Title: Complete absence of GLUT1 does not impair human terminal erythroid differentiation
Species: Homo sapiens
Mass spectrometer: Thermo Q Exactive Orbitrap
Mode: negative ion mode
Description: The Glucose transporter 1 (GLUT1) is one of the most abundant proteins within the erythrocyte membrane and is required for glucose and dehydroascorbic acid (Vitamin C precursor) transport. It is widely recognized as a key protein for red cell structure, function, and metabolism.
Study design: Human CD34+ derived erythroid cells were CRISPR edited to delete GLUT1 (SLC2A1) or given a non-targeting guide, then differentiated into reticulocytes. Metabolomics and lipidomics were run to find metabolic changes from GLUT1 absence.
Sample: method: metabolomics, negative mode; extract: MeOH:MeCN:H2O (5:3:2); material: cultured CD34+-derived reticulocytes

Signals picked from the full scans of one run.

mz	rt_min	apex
156.954	4.56	3.2e3
116.961	4.56	1.7e3
818.159	4.56	1.4e3
162.967	4.57	1.3e4
126.904	4.57	2.1e3
258.942	4.57	1.8e3
268.942	4.57	1.8e3
88.002	4.57	1.8e3
189.030	4.57	1.5e3
158.081	4.57	1.3e3
135.049	4.58	1.8e3
122.035	4.58	1.8e3
69.008	4.58	1.7e3
144.065	4.58	1.7e3
350.871	4.58	1.6e3
108.019	4.58	1.6e3
641.127	4.58	1.5e3
597.099	4.58	2.8e3
211.133	4.58	1.7e3
170.045	4.58	1.6e3
200.949	4.58	1.4e3
240.064	4.59	3.8e3
293.176	4.59	1.8e3
259.853	4.59	1.7e3
110.035	4.61	1.5e3
225.186	4.61	1.4e3
187.014	4.61	1.3e3
77.968	4.61	1.3e3
84.989	4.62	2.9e4
156.894	4.62	1.7e4
115.919	4.62	1.1e4
158.892	4.62	9.7e3
122.023	4.62	8.6e3
68.994	4.62	4.4e3
110.023	4.62	3.2e3
138.889	4.62	2.4e3
99.044	4.62	2.0e3
256.902	4.62	2.0e3
184.915	4.62	1.9e3
180.951	4.62	1.9e3
74.990	4.62	1.9e3
107.024	4.62	1.8e3
262.853	4.62	1.7e3
114.979	4.62	1.6e3
172.889	4.62	1.4e3
87.007	4.63	1.3e4
258.921	4.63	2.4e3
134.023	4.63	1.9e3
231.021	4.63	1.8e3
731.177	4.63	1.7e3
320.861	4.63	1.7e3
217.002	4.63	1.5e3
288.888	4.64	1.6e3
163.039	4.65	1.9e3
144.074	4.65	1.4e3
278.872	4.65	1.4e3
222.915	4.66	1.9e3
116.938	4.67	2.1e3
168.972	4.67	1.9e3
804.106	4.67	1.7e3
141.029	4.67	1.3e3
241.870	4.68	1.7e3
236.861	4.68	1.6e3
136.961	4.68	1.4e3
368.893	4.68	1.3e3
225.186	4.69	1.4e3
204.903	4.70	1.9e3
805.106	4.70	1.6e3
164.034	4.70	1.5e3
276.874	4.70	1.4e3
894.157	4.70	1.3e3
114.933	4.70	1.9e4
138.018	4.70	1.1e4
156.954	4.70	3.4e3
90.970	4.70	2.1e3
167.019	4.70	1.9e3
124.982	4.70	1.7e3
141.054	4.70	1.5e3
140.034	4.70	1.4e3
84.989	4.71	2.7e4
158.892	4.71	1.1e4
176.894	4.71	1.8e3
187.133	4.71	1.4e3
180.890	4.71	1.3e3
376.226	4.72	1.9e3
178.979	4.72	1.8e3
392.938	4.72	1.8e3
375.294	4.72	1.5e3
242.867	4.72	1.4e3
88.002	4.72	1.4e3
293.176	4.72	1.3e3
111.044	4.73	1.7e3
151.050	4.73	1.6e3
668.141	4.73	1.6e3
266.942	4.74	2.0e3
274.880	4.74	1.8e3
187.013	4.74	1.5e3
262.955	4.74	1.5e3
125.096	4.74	1.5e3
162.967	4.75	1.1e4
